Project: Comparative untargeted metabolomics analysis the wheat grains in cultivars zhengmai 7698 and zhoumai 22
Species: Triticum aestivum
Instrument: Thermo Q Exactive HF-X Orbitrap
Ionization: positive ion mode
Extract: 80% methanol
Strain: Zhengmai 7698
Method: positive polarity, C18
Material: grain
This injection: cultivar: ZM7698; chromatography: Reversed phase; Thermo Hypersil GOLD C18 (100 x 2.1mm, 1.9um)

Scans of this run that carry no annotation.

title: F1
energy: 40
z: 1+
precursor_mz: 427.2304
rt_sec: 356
mz: [58.9611, 64.9781, 145.0279, 177.0539, 197.1148, 225.1094, 300.9637, 307.1875, 365.2297, 369.1870, 377.2277, 395.2410, 409.2169, 427.2261]
rel: [31, 59, 19, 22, 51, 19, 53, 18, 56, 30, 20, 340, 111, 999]

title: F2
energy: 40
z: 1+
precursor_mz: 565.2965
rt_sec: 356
mz: [62.9824, 64.9779, 103.0133, 104.9915, 147.0027, 214.2074, 214.2338, 300.9673, 381.2607, 385.2293, 399.2669, 421.2540, 441.2754, 483.2935]
rel: [264, 263, 709, 131, 999, 281, 416, 213, 325, 114, 98, 270, 162, 321]

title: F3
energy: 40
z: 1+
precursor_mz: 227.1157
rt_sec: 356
mz: [84.9602, 90.9771, 95.0496, 158.9639, 195.0994, 209.1149, 215.0715, 215.0979]
rel: [42, 999, 46, 175, 293, 206, 43, 86]

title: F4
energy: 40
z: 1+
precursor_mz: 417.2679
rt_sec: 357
mz: [107.0494, 117.0701, 123.0441, 145.0648, 167.0702, 168.0735, 173.0598, 181.0495, 233.0806, 387.1436, 399.2629]
rel: [44, 46, 45, 74, 999, 53, 148, 340, 62, 123, 87]

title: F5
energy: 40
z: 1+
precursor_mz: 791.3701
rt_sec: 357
mz: [65.0522, 66.0826, 245.0633, 300.9469, 317.2334, 363.2529, 463.2986, 482.6995, 525.3010, 609.8347, 641.5364, 680.6175, 747.3686, 791.3659]
rel: [139, 152, 156, 315, 150, 207, 240, 138, 366, 137, 144, 145, 208, 999]

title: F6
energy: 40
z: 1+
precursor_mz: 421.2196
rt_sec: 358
mz: [55.0547, 58.9610, 62.9823, 64.9777, 80.9479, 181.9613, 216.1131, 216.1391, 269.1349, 300.9582, 389.1917, 403.1661, 403.2128, 421.2171]
rel: [6, 6, 8, 16, 7, 6, 12, 31, 12, 13, 19, 15, 15, 999]

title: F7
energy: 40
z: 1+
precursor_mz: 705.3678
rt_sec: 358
mz: [185.0431, 203.0528, 242.9539, 300.9431, 300.9911, 339.2184, 363.2531, 365.1045, 412.3184, 463.3010, 501.2749, 525.3032, 543.3138, 705.3644]
rel: [35, 51, 35, 50, 59, 46, 54, 61, 36, 46, 44, 89, 118, 999]

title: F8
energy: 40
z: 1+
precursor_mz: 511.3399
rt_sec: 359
mz: [50.9810, 63.9565, 64.9782, 89.9017, 94.0547, 194.9814, 300.9624, 511.3448]
rel: [14, 14, 113, 14, 16, 20, 51, 999]

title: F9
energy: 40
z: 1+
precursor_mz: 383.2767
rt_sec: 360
mz: [64.9779, 300.9626, 383.2762]
rel: [5, 10, 999]

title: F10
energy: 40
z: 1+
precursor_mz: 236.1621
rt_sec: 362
mz: [214.9508, 236.1619]
rel: [24, 999]

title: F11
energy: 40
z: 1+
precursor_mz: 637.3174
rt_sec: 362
mz: [62.9823, 88.9976, 104.9926, 132.9874, 177.0136, 185.0436, 216.0726, 216.0978, 300.9650, 389.2654, 511.3238, 512.3217, 551.3160, 593.3260]
rel: [88, 61, 299, 53, 94, 250, 79, 372, 138, 96, 999, 63, 214, 453]

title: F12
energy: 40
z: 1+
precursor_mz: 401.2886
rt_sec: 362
mz: [62.9822, 64.9779, 105.0700, 107.0519, 109.0652, 121.0645, 167.0702, 245.1502, 300.9800, 340.9662, 371.1006, 371.1433]
rel: [438, 999, 555, 345, 484, 293, 336, 427, 522, 564, 370, 562]

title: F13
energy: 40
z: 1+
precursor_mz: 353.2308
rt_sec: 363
mz: [55.0548, 69.0706, 81.0702, 93.0699, 95.0856, 98.9755, 107.0856, 109.0648, 109.1011, 177.0501, 239.0290, 263.1406, 335.2212, 353.2303]
rel: [40, 31, 47, 39, 40, 37, 32, 30, 33, 43, 51, 40, 57, 999]

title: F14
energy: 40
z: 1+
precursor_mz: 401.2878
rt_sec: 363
mz: [64.9781, 167.0704, 300.9609, 401.2856]
rel: [19, 6, 11, 999]

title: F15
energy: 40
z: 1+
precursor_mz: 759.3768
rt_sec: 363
mz: [86.0969, 125.0000, 184.0734, 185.0428, 185.0774, 245.0633, 289.0529, 300.9531, 553.3357, 597.3248, 759.3734]
rel: [220, 215, 999, 124, 83, 86, 116, 59, 58, 71, 279]

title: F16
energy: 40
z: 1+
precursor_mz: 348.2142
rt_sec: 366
mz: [136.0617, 189.0891, 195.1002, 203.1049, 300.9515, 306.0513, 315.1210, 316.1235, 317.1266, 317.1737, 331.1881]
rel: [60, 53, 55, 52, 55, 42, 83, 999, 98, 60, 241]

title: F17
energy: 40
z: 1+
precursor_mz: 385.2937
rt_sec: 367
mz: [64.9780, 251.0702, 264.0424, 292.0382, 300.9765, 307.0601, 308.0674, 323.0905, 335.0562, 349.0711, 367.0812, 368.0837, 385.2898]
rel: [19, 15, 19, 16, 22, 31, 15, 34, 72, 14, 329, 48, 999]

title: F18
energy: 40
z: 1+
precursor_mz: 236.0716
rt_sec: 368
mz: [86.0966, 223.0633, 236.0720]
rel: [124, 95, 999]

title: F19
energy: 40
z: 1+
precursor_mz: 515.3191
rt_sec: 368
mz: [60.9499, 64.9781, 109.0009, 173.0425, 177.0556, 214.8344, 215.0533, 243.0848, 300.9793, 315.1570, 381.2590, 399.2151, 497.2867, 515.3183]
rel: [9, 90, 8, 15, 12, 116, 31, 16, 21, 14, 11, 15, 13, 999]

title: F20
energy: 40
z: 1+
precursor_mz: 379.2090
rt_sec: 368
mz: [214.1183, 361.2355]
rel: [999, 275]

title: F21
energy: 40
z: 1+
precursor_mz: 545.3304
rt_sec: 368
mz: [58.9613, 64.9780, 86.0977, 97.0344, 103.0138, 104.1070, 147.0031, 185.0429, 203.0539, 300.9643, 384.2811, 484.3364, 528.3184]
rel: [231, 999, 161, 170, 198, 306, 374, 264, 458, 605, 786, 319, 220]

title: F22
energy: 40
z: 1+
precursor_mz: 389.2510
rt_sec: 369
mz: [64.9782, 81.0704, 93.0704, 95.0863, 300.9543, 357.1313, 357.2070, 371.1833, 375.0271, 389.2507]
rel: [11, 5, 6, 7, 8, 16, 7, 7, 8, 999]

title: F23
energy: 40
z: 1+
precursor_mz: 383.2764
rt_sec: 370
mz: [214.8416, 214.8678, 295.2253, 300.9608, 323.2560, 383.2764]
rel: [9, 17, 9, 7, 8, 999]

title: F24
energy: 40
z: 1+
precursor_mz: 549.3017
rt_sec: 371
mz: [62.9825, 64.9781, 103.0133, 104.9926, 145.0240, 147.0028, 215.0545, 215.0818, 300.9573, 345.2365, 365.2665, 405.2582, 467.2944, 549.2936]
rel: [98, 74, 319, 45, 43, 446, 94, 58, 44, 65, 51, 134, 74, 999]

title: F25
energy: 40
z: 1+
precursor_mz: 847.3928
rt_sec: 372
mz: [96.9542, 113.1268, 245.0633, 289.0524, 300.9822, 398.0284, 487.7634, 495.3289, 537.3392, 581.3278, 582.3298, 803.3972, 847.3885]
rel: [106, 91, 484, 656, 242, 109, 128, 129, 303, 924, 179, 242, 999]

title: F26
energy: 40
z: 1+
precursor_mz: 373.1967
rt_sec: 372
mz: [62.9822, 64.9780, 73.0472, 252.1569, 313.1752, 355.1857, 357.2152, 358.2208, 373.1953]
rel: [16, 17, 14, 15, 15, 16, 346, 29, 999]

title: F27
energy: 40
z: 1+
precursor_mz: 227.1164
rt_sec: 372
mz: [90.9771, 158.9642]
rel: [999, 204]

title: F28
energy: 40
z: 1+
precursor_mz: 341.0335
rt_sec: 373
mz: [109.0650, 215.9489, 220.0525, 235.0751, 237.0555, 263.0703, 264.0774, 265.0501, 280.0726, 295.0964, 308.0671, 323.0913, 324.0942, 341.0334]
rel: [59, 56, 77, 191, 55, 195, 58, 100, 113, 261, 77, 729, 52, 999]

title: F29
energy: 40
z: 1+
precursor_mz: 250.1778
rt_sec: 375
mz: [250.1142, 250.1515, 250.1772]
rel: [8, 42, 999]

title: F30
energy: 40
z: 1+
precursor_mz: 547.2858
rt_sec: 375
mz: [62.9824, 64.9781, 103.0133, 104.9922, 145.0235, 147.0028, 217.0278, 221.1514, 259.1644, 275.1590, 363.2497, 403.2439, 423.2694, 465.2804]
rel: [240, 359, 753, 100, 103, 999, 258, 114, 254, 104, 210, 397, 151, 397]

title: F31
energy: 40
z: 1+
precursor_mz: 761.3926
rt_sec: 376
mz: [86.0969, 125.0000, 184.0735, 185.0769, 216.2220, 761.3940]
rel: [224, 198, 999, 106, 79, 134]

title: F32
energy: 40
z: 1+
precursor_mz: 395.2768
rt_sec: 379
mz: [70.0657, 214.2132, 300.9671, 307.1888, 333.2397, 335.2184, 337.1981, 351.2513, 363.2548, 365.2289, 377.2288, 377.2794]
rel: [284, 718, 221, 374, 171, 459, 288, 577, 246, 213, 999, 237]

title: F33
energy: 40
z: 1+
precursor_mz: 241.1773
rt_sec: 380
mz: [58.0657, 75.0267, 93.0371, 181.0502, 209.1149, 218.0473, 227.0213, 229.0001, 241.1770]
rel: [5, 22, 22, 8, 56, 9, 6, 11, 999]

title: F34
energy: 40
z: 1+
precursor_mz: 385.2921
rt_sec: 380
mz: [69.0706, 81.0703, 95.0496, 95.0859, 109.0650, 300.9627, 353.2194, 385.2900]
rel: [6, 8, 7, 7, 15, 8, 11, 999]

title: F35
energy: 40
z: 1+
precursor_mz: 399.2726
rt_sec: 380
mz: [215.1687, 215.1932, 367.1791, 381.2574, 383.2152]
rel: [999, 605, 516, 914, 504]

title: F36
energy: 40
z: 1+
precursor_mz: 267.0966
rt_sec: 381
mz: [69.0340, 93.0701, 107.0495, 121.0648, 216.1638, 216.1907, 235.1307, 267.0964]
rel: [6, 6, 12, 15, 10, 9, 6, 999]

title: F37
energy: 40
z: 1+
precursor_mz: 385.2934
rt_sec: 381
mz: [81.0705, 93.0702, 95.0493, 95.0857, 109.0651, 216.8289, 253.1290, 300.9753, 353.2195, 371.2281, 385.2899]
rel: [6, 6, 5, 6, 14, 17, 7, 6, 15, 10, 999]

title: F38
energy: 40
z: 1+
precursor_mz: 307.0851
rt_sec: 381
mz: [69.0721, 81.0721, 95.0512, 95.0877, 107.0876, 109.1032, 111.0824, 225.0797, 261.0795, 279.0900, 280.0938, 289.1786, 293.1052, 297.1005]
rel: [65, 97, 74, 75, 56, 56, 118, 58, 100, 999, 58, 80, 84, 740]

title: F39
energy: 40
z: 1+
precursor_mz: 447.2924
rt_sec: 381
mz: [60.0811, 64.9780, 69.0338, 72.0813, 105.0701, 135.0025, 267.0979, 300.9798, 401.2587, 415.2000, 415.2505, 433.2213, 447.2925]
rel: [6, 18, 5, 8, 12, 8, 5, 7, 5, 7, 11, 9, 999]

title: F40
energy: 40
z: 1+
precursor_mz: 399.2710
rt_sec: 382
mz: [214.5809]
rel: [999]

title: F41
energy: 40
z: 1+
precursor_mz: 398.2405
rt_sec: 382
mz: [398.1158, 398.2409, 398.3633]
rel: [7, 999, 6]

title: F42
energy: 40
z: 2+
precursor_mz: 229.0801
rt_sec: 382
mz: [56.9655, 93.0704, 98.9757, 107.0257, 110.9757, 121.0649, 128.9860, 140.0307, 153.0385, 158.9966, 162.0437, 169.0516, 213.0671, 213.5028]
rel: [259, 366, 244, 104, 197, 999, 116, 175, 468, 130, 638, 123, 150, 108]

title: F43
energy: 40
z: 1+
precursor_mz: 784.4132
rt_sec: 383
mz: [86.0969, 124.9377, 124.9465, 125.0003, 184.0736, 215.0603, 300.9439, 300.9846, 398.2420, 399.2422, 461.2038, 685.0085]
rel: [195, 219, 42, 98, 688, 501, 71, 94, 999, 79, 384, 48]

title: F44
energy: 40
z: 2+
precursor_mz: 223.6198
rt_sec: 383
mz: [57.0691, 207.6069, 208.1085, 216.6121, 217.1139, 223.6200, 228.1201, 348.1594]
rel: [55, 366, 85, 999, 210, 151, 54, 126]

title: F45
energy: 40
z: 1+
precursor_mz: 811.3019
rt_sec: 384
mz: [85.0999, 98.9755, 107.9417, 138.0089, 233.2746, 300.9434, 300.9875, 425.1319, 710.0757]
rel: [240, 326, 221, 229, 260, 999, 765, 426, 526]

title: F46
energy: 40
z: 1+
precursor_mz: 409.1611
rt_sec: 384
mz: [289.1043, 409.1618]
rel: [6, 999]

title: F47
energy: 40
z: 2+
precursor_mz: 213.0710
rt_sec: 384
mz: [56.9655, 93.0704, 98.9758, 107.0257, 110.9756, 121.0650, 128.9860, 140.0311, 153.0387, 158.9965, 162.0439, 173.0123, 181.0497, 217.5131]
rel: [335, 429, 244, 156, 182, 999, 128, 121, 207, 104, 229, 113, 156, 117]

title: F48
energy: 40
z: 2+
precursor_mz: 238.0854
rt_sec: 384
mz: [56.9655, 62.4043, 93.0703, 121.0650, 153.0390, 162.0445, 213.0690, 214.5287, 216.6124, 222.0725, 224.0638, 225.0435, 227.0218, 300.9824]
rel: [116, 129, 181, 590, 280, 225, 226, 999, 202, 129, 232, 378, 161, 154]

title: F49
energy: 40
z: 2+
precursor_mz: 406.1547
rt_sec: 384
mz: [98.9757, 105.0702, 106.0734, 124.9911, 143.0016, 144.0256, 166.0387, 185.0120, 203.0225, 226.0673, 286.0960, 286.5979, 346.1248, 346.6264]
rel: [133, 926, 92, 104, 113, 235, 293, 118, 83, 417, 999, 258, 399, 131]

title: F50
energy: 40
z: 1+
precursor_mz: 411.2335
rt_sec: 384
mz: [97.0652, 109.0648, 213.8885, 213.9144]
rel: [763, 736, 505, 999]

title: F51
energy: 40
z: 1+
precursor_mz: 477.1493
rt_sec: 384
mz: [409.1618, 410.1665, 445.2769]
rel: [999, 57, 48]

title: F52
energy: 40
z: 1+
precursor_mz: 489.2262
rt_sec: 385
mz: [105.0702, 119.0494, 216.2146]
rel: [999, 107, 63]

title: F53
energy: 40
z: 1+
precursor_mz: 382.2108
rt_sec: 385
mz: [105.0699, 214.7768, 214.8171, 300.9594, 364.2506]
rel: [645, 999, 851, 516, 979]

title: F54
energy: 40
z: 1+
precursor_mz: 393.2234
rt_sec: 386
mz: [57.0716, 209.1287, 214.9629, 293.1853, 302.1862, 376.2592, 377.2622, 393.2229]
rel: [102, 50, 45, 45, 78, 999, 44, 557]

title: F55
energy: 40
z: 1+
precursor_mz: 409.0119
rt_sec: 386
mz: [215.1811, 289.1052, 300.9521]
rel: [999, 275, 260]

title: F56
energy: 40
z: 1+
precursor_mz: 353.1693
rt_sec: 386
mz: [213.9679, 213.9935, 300.9474, 335.1590, 335.2182, 339.2192, 353.1715]
rel: [244, 62, 58, 58, 73, 72, 999]

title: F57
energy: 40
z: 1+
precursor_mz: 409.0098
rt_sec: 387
mz: [300.9729]
rel: [999]

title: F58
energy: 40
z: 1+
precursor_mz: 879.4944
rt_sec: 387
mz: [124.9380, 268.9795, 283.0190, 286.9904, 300.9666, 305.0010, 461.1991, 879.4968]
rel: [49, 56, 81, 999, 81, 49, 55, 467]

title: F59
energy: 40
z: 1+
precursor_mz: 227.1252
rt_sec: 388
mz: [90.9770, 158.9640, 227.1262]
rel: [999, 177, 290]

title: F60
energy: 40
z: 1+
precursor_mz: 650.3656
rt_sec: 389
mz: [215.9074, 300.9486, 300.9816, 313.8278, 409.1610, 538.0971, 565.3893, 577.4343, 583.2574]
rel: [999, 203, 139, 109, 485, 139, 103, 111, 105]

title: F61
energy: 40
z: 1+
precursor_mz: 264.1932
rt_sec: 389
mz: [217.9772, 264.1932]
rel: [20, 999]

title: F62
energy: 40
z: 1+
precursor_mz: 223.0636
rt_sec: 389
mz: [57.0707, 73.0474, 91.0575, 133.1016, 191.0013, 207.0326, 209.0118, 223.0637]
rel: [36, 119, 36, 36, 151, 238, 865, 999]

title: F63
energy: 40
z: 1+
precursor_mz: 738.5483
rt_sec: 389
mz: [80.8951, 82.0575, 82.0626, 184.0737, 216.8910, 300.9680, 484.3253, 738.5480]
rel: [15, 28, 33, 42, 121, 46, 24, 999]

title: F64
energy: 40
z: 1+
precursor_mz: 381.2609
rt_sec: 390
mz: [214.9974, 215.0228, 300.9609, 363.2521, 381.2603]
rel: [8, 20, 7, 12, 999]

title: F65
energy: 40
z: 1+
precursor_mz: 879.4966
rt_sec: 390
mz: [124.9374, 268.9794, 283.0191, 286.9904, 300.9558, 305.0006, 461.2057, 879.4957]
rel: [52, 63, 54, 999, 78, 40, 46, 373]

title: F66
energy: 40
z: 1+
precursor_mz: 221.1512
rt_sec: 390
mz: [58.0658, 74.0605, 90.9771, 148.0762, 160.0760, 215.0243, 215.0505, 221.1518]
rel: [468, 23, 249, 27, 29, 19, 32, 999]

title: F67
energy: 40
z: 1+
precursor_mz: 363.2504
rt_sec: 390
mz: [56.9655, 70.0658, 90.9771, 132.1019, 158.9639, 217.8399, 226.9520, 331.1562, 331.1957, 349.1709, 363.2515]
rel: [6, 6, 50, 10, 28, 13, 20, 9, 12, 8, 999]

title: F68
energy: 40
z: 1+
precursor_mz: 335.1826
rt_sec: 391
mz: [81.0705, 90.9771, 267.0964, 299.1992, 300.9542, 303.1541, 303.1912, 317.2083, 318.2127, 335.1816]
rel: [11, 13, 13, 32, 19, 12, 13, 279, 17, 999]

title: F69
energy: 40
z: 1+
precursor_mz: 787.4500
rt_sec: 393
mz: [58.8926, 86.0965, 124.9377, 184.0739, 188.8722, 267.7701, 300.9710, 371.0463, 409.1605, 461.2007, 462.2075]
rel: [200, 280, 465, 514, 176, 200, 497, 180, 999, 255, 325]

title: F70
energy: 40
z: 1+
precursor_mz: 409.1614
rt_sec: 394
mz: [300.9486, 409.1615]
rel: [8, 999]

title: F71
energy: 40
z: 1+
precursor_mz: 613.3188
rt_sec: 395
mz: [95.9117, 203.0518, 216.1745, 245.0628, 247.9359, 289.0528, 300.9724, 347.2538, 365.2636, 527.3182, 535.7369, 569.3263, 595.3052, 613.3154]
rel: [20, 20, 184, 120, 21, 317, 43, 34, 85, 36, 22, 86, 50, 999]

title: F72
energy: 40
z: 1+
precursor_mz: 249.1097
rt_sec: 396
mz: [81.0705, 84.9603, 86.0969, 93.0701, 95.0857, 105.0704, 107.0856, 109.1016, 121.0654, 121.1013, 135.1166, 137.0955, 161.0973, 249.1106]
rel: [32, 40, 36, 29, 32, 35, 35, 27, 29, 34, 35, 27, 28, 999]

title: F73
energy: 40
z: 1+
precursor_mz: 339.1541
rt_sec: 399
mz: [62.9824, 77.9690, 81.0700, 130.9829, 144.9989, 148.9936, 163.0099, 181.0200, 266.1246, 300.9687, 307.1873, 311.0474, 329.0583, 339.1525]
rel: [787, 33, 36, 34, 43, 38, 82, 60, 36, 35, 91, 222, 61, 999]

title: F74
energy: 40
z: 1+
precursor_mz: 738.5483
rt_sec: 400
mz: [77.8940, 82.0571, 82.0630, 166.1424, 184.0730, 300.9505, 300.9905, 308.3685, 484.3283, 608.4888, 738.5485]
rel: [10, 29, 27, 11, 13, 25, 18, 11, 23, 12, 999]

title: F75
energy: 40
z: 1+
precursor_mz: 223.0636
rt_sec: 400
mz: [73.0474, 91.0573, 133.1013, 191.0010, 207.0327, 209.0117, 223.0636]
rel: [96, 49, 56, 93, 173, 717, 999]

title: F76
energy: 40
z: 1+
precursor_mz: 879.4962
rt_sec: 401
mz: [124.9376, 268.9794, 283.0192, 286.9904, 461.2070, 879.4962]
rel: [70, 53, 59, 999, 57, 381]

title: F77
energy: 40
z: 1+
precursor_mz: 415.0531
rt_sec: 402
mz: [119.0855]
rel: [999]

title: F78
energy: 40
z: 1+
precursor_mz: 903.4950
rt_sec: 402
mz: [124.9379, 218.2354, 218.2624, 268.9798, 286.9902, 461.2039, 903.4929]
rel: [53, 82, 90, 58, 999, 68, 425]

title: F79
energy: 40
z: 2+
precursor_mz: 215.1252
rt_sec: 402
mz: [74.0969, 81.0701, 84.9601, 127.1119, 131.0854, 145.1017, 158.9281, 159.1167, 173.1329, 186.9585, 198.0791, 204.9346, 215.1253, 300.9602]
rel: [125, 94, 169, 169, 103, 100, 135, 119, 92, 96, 284, 89, 999, 174]

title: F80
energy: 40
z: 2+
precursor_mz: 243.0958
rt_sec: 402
mz: [56.9655, 98.9757, 107.0858, 110.9756, 119.0857, 135.0803, 147.0386, 158.9965, 160.0462, 169.0515, 176.0596, 227.0829, 227.5846, 236.0883]
rel: [262, 264, 594, 181, 118, 999, 135, 117, 624, 719, 144, 453, 110, 156]

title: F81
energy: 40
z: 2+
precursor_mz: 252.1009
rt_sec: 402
mz: [56.9655, 90.9773, 98.9759, 105.0704, 107.0859, 119.0865, 135.0802, 160.0470, 169.0524, 217.1128, 221.5632, 221.5844, 227.0843, 236.0889]
rel: [290, 325, 264, 253, 683, 215, 999, 357, 430, 441, 259, 327, 369, 331]

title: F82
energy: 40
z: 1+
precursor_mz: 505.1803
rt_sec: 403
mz: [437.1931]
rel: [999]

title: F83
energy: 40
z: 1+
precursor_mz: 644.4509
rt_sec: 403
mz: [212.2388, 230.2479, 300.9432, 300.9868]
rel: [45, 999, 88, 71]

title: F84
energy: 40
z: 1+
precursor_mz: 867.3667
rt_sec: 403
mz: [104.0139, 106.8815, 214.2392, 214.2653, 300.9590, 403.2294, 453.1640]
rel: [134, 130, 999, 959, 574, 127, 429]

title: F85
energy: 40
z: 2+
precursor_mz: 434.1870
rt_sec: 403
mz: [98.9757, 119.0856, 120.0891, 124.9910, 135.0804, 143.0015, 144.0255, 166.0387, 185.0121, 233.0750, 300.1116, 300.6133, 367.1482, 367.6498]
rel: [118, 871, 110, 81, 118, 86, 203, 359, 99, 328, 999, 285, 430, 173]

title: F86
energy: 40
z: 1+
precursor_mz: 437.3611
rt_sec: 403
mz: [300.9625, 303.1205]
rel: [516, 999]

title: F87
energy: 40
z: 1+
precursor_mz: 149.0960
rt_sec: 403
mz: [50.6539, 62.4328, 84.9602, 146.5750, 149.0954]
rel: [74, 122, 999, 74, 108]

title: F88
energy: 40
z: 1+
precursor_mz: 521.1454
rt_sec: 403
mz: [57.9026, 57.9063, 98.9756, 124.9523, 124.9911, 143.0012, 146.9728, 164.9837, 166.9626, 192.9783, 210.9887, 300.9642, 377.1722, 521.1451]
rel: [26, 20, 37, 24, 26, 40, 28, 18, 79, 300, 51, 37, 105, 999]

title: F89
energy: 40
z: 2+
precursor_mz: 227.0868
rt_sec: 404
mz: [56.9655, 90.9770, 98.9757, 107.0858, 110.9758, 135.0804, 158.9641, 160.0465, 169.0516, 213.8600]
rel: [72, 999, 62, 156, 41, 231, 172, 78, 96, 55]

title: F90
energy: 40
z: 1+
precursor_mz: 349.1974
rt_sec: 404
mz: [56.9655, 81.0193, 101.0087, 119.0857, 147.0135, 169.0348, 215.0404, 220.1311, 262.1419, 300.9575, 317.2083, 331.1567, 335.2071, 349.1944]
rel: [41, 53, 32, 177, 31, 29, 166, 32, 59, 33, 147, 45, 34, 999]

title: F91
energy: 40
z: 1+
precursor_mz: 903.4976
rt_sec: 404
mz: [124.9373, 214.7584, 268.9790, 286.9904, 300.9618, 461.2029, 903.4949]
rel: [58, 262, 60, 999, 92, 87, 437]
